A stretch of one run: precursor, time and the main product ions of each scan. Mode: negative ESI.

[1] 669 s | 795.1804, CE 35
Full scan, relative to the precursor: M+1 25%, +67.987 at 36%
[665.273,17],[706.067,2],[749.055,100]

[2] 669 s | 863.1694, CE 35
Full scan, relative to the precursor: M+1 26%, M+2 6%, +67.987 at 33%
[413.160,3],[446.974,7],[578.928,9],[579.922,5],[581.191,15],[621.397,4],[665.068,5],[665.697,5],[666.533,2],[682.049,4],[687.096,5],[733.063,4],[771.094,14],[776.952,6],[779.105,4],[816.889,100],[821.208,3],[827.472,7]

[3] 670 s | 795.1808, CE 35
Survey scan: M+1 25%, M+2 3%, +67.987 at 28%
[665.335,16],[703.244,3],[749.028,100],[749.924,2]

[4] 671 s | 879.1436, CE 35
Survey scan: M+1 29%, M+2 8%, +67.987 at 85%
[326.847,3],[579.046,3],[594.891,6],[597.153,17],[665.328,30],[666.345,5],[667.364,5],[696.794,2],[697.881,4],[698.853,5],[710.268,3],[745.395,3],[749.053,60],[787.337,7],[793.962,6],[795.034,13],[832.888,100],[861.405,7]

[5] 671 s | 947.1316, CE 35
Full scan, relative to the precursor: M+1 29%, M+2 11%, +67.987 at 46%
[630.708,14],[665.342,28],[667.347,62],[683.063,15],[684.851,17],[687.778,21],[692.949,50],[695.111,34],[709.394,15],[766.893,57],[767.523,13],[805.502,64],[806.311,30],[827.270,43],[861.204,17],[862.347,63],[899.836,16],[901.100,100]

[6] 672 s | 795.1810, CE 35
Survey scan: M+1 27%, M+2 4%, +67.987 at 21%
[665.268,16],[703.281,3],[748.997,100]

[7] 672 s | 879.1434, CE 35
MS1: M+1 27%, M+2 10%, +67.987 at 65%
[595.182,5],[597.125,9],[665.326,27],[666.196,6],[667.415,3],[710.985,2],[743.124,4],[749.042,39],[786.944,16],[794.455,5],[795.150,10],[832.869,100],[841.564,5],[842.197,3],[861.152,3]

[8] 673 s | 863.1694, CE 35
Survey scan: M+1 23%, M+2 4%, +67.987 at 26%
[545.230,4],[580.448,13],[581.117,13],[665.290,25],[666.334,6],[703.375,10],[710.954,7],[726.477,10],[733.298,16],[747.299,7],[771.129,17],[779.157,13],[816.280,8],[816.996,100],[823.961,4],[827.398,73],[844.041,5],[845.280,5]

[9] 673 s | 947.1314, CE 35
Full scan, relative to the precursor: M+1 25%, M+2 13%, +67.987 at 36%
[524.620,15],[559.059,20],[682.912,13],[707.350,29],[729.399,20],[749.152,22],[767.167,59],[774.647,17],[777.295,25],[778.916,13],[782.060,11],[785.021,17],[816.306,14],[860.575,11],[862.656,33],[899.991,15],[901.165,100],[929.002,24]

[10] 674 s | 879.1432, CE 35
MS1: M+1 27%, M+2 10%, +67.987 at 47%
[597.130,12],[665.365,36],[666.268,6],[667.330,4],[709.188,2],[741.394,5],[749.051,51],[786.344,10],[787.080,9],[794.745,13],[802.039,2],[832.993,100],[841.066,3],[860.066,5]

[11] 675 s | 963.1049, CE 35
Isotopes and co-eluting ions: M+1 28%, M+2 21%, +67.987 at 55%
[601.046,4],[665.377,10],[680.611,9],[741.207,27],[778.595,4],[783.069,5],[827.515,6],[833.051,6],[836.944,8],[842.870,4],[866.896,4],[870.825,4],[878.061,10],[879.163,22],[916.071,91],[916.933,100],[927.266,4],[944.629,4]

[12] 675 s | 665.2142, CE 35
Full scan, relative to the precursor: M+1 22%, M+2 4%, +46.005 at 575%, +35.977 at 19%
[221.046,6],[323.172,3],[341.049,36],[342.179,4],[383.211,100],[384.184,17],[412.879,2],[442.942,22],[443.985,3],[485.214,28],[486.271,6],[503.068,3]

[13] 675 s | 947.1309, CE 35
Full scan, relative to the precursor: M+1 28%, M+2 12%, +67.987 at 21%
[356.915,2],[398.460,3],[428.927,2],[705.310,3],[725.343,9],[729.127,6],[779.290,5],[806.876,4],[836.706,2],[860.982,4],[862.671,5],[863.274,24],[901.046,100]

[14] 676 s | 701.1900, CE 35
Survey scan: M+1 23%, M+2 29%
[341.007,2],[443.081,3],[503.166,3],[539.290,3],[665.348,100]

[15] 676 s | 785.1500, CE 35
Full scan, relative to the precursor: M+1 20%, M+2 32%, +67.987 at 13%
[701.252,12],[739.090,100]

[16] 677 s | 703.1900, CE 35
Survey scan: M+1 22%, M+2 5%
[341.157,3],[383.180,3],[442.928,3],[485.127,3],[503.085,3],[541.288,4],[665.248,100],[666.300,69],[667.348,23]

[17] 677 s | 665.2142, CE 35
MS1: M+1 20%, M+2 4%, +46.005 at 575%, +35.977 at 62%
[221.011,6],[280.982,2],[323.193,5],[341.014,35],[342.040,3],[383.208,100],[384.267,15],[412.910,3],[442.900,23],[443.870,2],[485.228,31],[486.260,4],[502.996,6]

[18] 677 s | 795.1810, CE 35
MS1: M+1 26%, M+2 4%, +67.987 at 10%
[515.041,4],[557.292,2],[665.279,100],[666.630,13],[703.272,2],[704.140,3],[723.211,4],[749.975,20],[751.196,22],[761.053,4],[778.969,2]

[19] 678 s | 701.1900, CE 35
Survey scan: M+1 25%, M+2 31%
[341.042,2],[442.882,2],[503.083,3],[539.190,3],[665.252,100]

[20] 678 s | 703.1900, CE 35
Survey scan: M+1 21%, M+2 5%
[341.037,3],[383.295,2],[442.898,4],[485.248,2],[503.054,3],[541.183,4],[665.298,100],[666.268,76],[667.346,24]

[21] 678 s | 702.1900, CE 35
[443.016,2],[503.045,3],[539.252,4],[665.292,100],[666.364,20]

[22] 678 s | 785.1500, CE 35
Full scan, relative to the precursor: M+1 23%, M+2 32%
[665.231,3],[701.240,13],[739.088,100]

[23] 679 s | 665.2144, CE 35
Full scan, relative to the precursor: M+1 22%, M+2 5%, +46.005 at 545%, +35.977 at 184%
[221.141,7],[323.081,4],[341.049,37],[342.074,3],[383.201,100],[384.277,12],[442.926,22],[444.050,2],[485.205,31],[486.262,5],[503.130,5]

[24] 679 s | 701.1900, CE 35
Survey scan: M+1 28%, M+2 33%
[383.216,2],[442.978,2],[503.031,3],[539.221,3],[665.246,100]

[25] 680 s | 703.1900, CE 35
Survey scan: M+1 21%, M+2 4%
[341.059,3],[383.232,3],[443.051,4],[503.080,3],[541.207,4],[665.250,100],[666.278,85],[667.349,25]

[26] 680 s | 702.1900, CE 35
[442.979,3],[503.080,3],[539.190,4],[665.286,100],[666.251,27]

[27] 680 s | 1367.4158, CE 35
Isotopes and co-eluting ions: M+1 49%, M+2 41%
[818.345,100]

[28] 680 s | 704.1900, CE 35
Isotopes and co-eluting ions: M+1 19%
[340.980,2],[442.988,3],[503.070,2],[541.247,4],[665.282,100],[666.283,24],[667.276,25],[668.338,4]

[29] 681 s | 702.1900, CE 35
[442.960,3],[503.093,3],[539.257,4],[665.294,100],[666.266,26]

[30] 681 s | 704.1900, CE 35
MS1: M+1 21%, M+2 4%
[442.896,3],[503.068,3],[541.171,5],[665.297,100],[666.280,30],[667.273,26],[668.295,5]

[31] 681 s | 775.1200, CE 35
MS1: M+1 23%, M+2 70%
[665.308,11],[701.212,100],[739.127,15]

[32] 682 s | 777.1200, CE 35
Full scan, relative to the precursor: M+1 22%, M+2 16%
[665.331,20],[666.350,6],[701.261,100],[702.246,76],[703.214,94],[739.145,12],[740.176,10],[741.108,16]

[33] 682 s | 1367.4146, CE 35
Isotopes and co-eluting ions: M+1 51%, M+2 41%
[695.539,100]

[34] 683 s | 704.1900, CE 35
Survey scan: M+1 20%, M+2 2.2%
[341.015,2],[442.976,3],[503.062,3],[541.248,4],[665.278,100],[666.288,29],[667.258,25],[668.371,5]

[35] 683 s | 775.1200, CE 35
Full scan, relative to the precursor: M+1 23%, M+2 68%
[665.363,11],[701.215,100],[739.129,13]

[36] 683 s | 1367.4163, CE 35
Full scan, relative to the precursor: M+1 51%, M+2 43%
[805.177,100],[942.815,64],[1290.950,36],[1346.955,82]

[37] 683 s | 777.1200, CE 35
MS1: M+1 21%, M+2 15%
[665.280,19],[666.332,5],[667.283,3],[701.258,99],[702.280,71],[703.258,100],[739.173,11],[740.166,11],[741.190,17]

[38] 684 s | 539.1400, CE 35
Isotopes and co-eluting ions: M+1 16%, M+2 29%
[377.176,11],[503.233,100]

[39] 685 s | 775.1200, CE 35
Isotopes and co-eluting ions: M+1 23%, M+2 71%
[665.301,10],[701.214,100],[739.093,12]

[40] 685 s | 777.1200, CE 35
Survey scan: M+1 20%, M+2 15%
[665.301,19],[666.341,7],[701.280,95],[702.266,74],[703.250,100],[739.088,12],[740.133,11],[741.237,16]

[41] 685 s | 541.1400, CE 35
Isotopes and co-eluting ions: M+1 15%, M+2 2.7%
[341.014,3],[378.299,4],[379.248,11],[503.238,100],[504.220,41],[505.207,17]

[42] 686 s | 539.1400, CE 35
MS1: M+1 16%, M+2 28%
[341.073,2],[377.146,10],[503.232,100]

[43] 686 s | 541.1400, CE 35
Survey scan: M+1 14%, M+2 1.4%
[178.997,2],[341.018,2],[377.255,2],[378.168,5],[379.238,12],[503.250,100],[504.210,55],[505.214,17]

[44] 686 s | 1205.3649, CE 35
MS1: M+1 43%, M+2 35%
[724.006,6],[744.216,7],[827.403,3],[894.152,3],[1146.157,3],[1166.084,16],[1186.008,100]

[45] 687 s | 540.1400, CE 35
[341.056,2],[377.178,12],[378.246,2],[503.279,100],[504.327,20]

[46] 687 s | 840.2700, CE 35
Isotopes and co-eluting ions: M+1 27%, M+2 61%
[665.338,4],[701.245,100],[702.215,6],[703.170,11],[704.303,43],[712.464,2],[803.127,5]

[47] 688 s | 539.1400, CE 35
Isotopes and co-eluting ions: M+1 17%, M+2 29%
[341.075,2],[377.169,12],[503.224,100]

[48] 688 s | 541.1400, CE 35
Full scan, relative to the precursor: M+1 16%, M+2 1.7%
[341.018,2],[378.203,3],[379.233,12],[503.256,100],[504.247,42],[505.178,15]

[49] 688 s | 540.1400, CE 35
[377.167,14],[503.206,100],[504.233,20]

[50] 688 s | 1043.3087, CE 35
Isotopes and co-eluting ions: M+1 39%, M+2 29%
[714.121,41],[1023.017,100]

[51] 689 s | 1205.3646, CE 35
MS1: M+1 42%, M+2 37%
[843.963,4],[954.418,4],[994.081,7],[1053.929,4],[1166.139,6],[1185.958,100]

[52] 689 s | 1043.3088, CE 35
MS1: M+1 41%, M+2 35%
[1023.852,100]

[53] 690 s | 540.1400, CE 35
[377.144,15],[503.232,100],[504.211,28]

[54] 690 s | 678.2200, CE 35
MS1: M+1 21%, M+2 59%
[539.173,100]

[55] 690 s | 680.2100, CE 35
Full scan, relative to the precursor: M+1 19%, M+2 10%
[539.179,100],[540.286,41],[541.302,97]

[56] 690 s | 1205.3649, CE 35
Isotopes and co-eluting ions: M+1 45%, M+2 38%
[632.216,3],[644.207,6],[744.135,6],[761.964,4],[781.971,4],[843.849,2],[894.256,4],[974.034,3],[1093.737,4],[1166.050,13],[1186.036,100]

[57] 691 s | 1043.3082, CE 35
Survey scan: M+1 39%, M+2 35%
[339.417,100]

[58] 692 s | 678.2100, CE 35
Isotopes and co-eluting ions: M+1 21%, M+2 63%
[539.189,100]

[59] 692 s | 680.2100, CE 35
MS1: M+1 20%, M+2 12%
[349.409,3],[504.370,4],[539.223,59],[541.134,100],[541.850,3]

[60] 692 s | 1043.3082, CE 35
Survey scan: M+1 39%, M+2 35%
[557.124,34],[689.366,100],[933.935,53]

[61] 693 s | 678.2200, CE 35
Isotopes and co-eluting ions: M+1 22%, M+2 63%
[539.169,100]

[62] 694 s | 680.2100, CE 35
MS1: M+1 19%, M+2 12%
[539.192,100],[540.201,81],[541.211,75]

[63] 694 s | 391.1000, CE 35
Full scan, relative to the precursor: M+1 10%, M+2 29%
[355.184,100]

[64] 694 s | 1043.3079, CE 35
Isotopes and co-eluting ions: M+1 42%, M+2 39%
[1017.123,75],[1023.424,100]

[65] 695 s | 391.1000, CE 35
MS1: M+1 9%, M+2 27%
[355.178,100]

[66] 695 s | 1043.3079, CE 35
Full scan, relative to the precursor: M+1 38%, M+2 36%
[540.268,100],[541.076,75]

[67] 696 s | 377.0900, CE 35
[112.995,2],[142.929,6],[161.012,100],[178.940,39],[221.124,7],[262.753,11],[280.985,27],[341.030,22]

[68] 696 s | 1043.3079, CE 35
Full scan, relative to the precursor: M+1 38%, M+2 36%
[539.336,100],[540.126,25],[686.428,36]

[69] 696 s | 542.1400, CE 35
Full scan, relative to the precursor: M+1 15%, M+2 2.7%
[341.001,2],[379.193,15],[380.252,2],[503.241,100],[504.201,26],[505.235,18],[506.287,3]

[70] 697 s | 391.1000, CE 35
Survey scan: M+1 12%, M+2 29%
[355.142,100]

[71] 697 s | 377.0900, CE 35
[113.034,3],[119.010,3],[143.036,5],[160.965,100],[178.915,31],[221.133,9],[262.899,13],[281.003,28],[322.946,2],[341.037,22]

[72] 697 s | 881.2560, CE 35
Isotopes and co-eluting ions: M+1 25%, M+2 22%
[442.751,22],[465.227,17],[524.612,25],[539.293,42],[541.179,29],[659.035,18],[665.253,100],[666.450,58]

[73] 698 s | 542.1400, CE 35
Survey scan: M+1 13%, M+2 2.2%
[379.176,16],[380.254,2],[503.253,100],[504.211,28],[505.260,16],[506.292,3]

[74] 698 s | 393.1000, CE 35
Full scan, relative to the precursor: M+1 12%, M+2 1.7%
[355.253,100],[356.193,4],[357.130,11]

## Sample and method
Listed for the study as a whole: food metagenome, blank sample
MS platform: LTQ-FT (Thermo Fisher Scientific)
Run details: organism: food metagenome; food: Tofu
Project: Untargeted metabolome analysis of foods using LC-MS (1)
